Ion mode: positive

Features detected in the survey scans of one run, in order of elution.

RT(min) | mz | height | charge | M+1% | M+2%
17.50 | 717.534 | 6.5e1 | - | - | -
17.50 | 539.401 | 5.9e1 | - | - | -
17.50 | 471.346 | 5.7e1 | - | - | -
17.50 | 444.322 | 4.6e1 | - | - | -
17.50 | 195.122 | 4.3e1 | - | - | -
17.50 | 512.498 | 1.4e2 | - | - | -
17.50 | 652.651 | 1.2e2 | 1 | 41 | -
17.50 | 476.398 | 1.1e2 | - | - | -
17.50 | 575.511 | 1.1e2 | - | - | -
17.50 | 610.500 | 1.1e2 | - | - | -
17.50 | 514.508 | 5.3e1 | - | - | -
17.50 | 780.647 | 4.9e1 | - | - | -
17.50 | 778.555 | 4.0e1 | - | - | -
17.51 | 497.460 | 1.1e2 | - | - | -
17.51 | 702.653 | 8.8e1 | - | - | -
17.51 | 425.369 | 8.8e1 | - | - | -
17.51 | 697.576 | 7.7e1 | - | - | -
17.51 | 460.369 | 6.3e1 | - | - | -
17.52 | 672.607 | 1.2e2 | - | - | -
17.52 | 716.671 | 7.2e1 | - | - | -
17.52 | 427.383 | 4.1e1 | - | - | -
17.53 | 613.513 | 1.2e2 | - | - | -
17.53 | 658.605 | 1.0e2 | - | - | -
17.53 | 502.412 | 9.3e1 | - | - | -
17.53 | 379.296 | 8.9e1 | - | - | -
17.53 | 446.346 | 7.2e1 | - | - | -
17.53 | 689.648 | 6.9e1 | - | - | -
17.53 | 412.369 | 6.9e1 | - | - | -
17.53 | 764.521 | 6.3e1 | - | - | -
17.53 | 725.618 | 5.4e1 | - | - | -
17.54 | 493.433 | 1.2e2 | - | - | -
17.54 | 701.543 | 8.3e1 | - | - | -
17.54 | 621.407 | 5.1e1 | - | - | -
17.55 | 587.480 | 1.2e2 | - | - | -
17.55 | 624.618 | 1.2e2 | 1 | 55 | -
17.55 | 652.641 | 1.1e2 | - | - | -
17.55 | 746.557 | 8.4e1 | - | - | -
17.55 | 691.658 | 7.0e1 | - | - | -
17.55 | 442.431 | 4.5e1 | - | - | -
17.55 | 660.478 | 4.5e1 | - | - | -
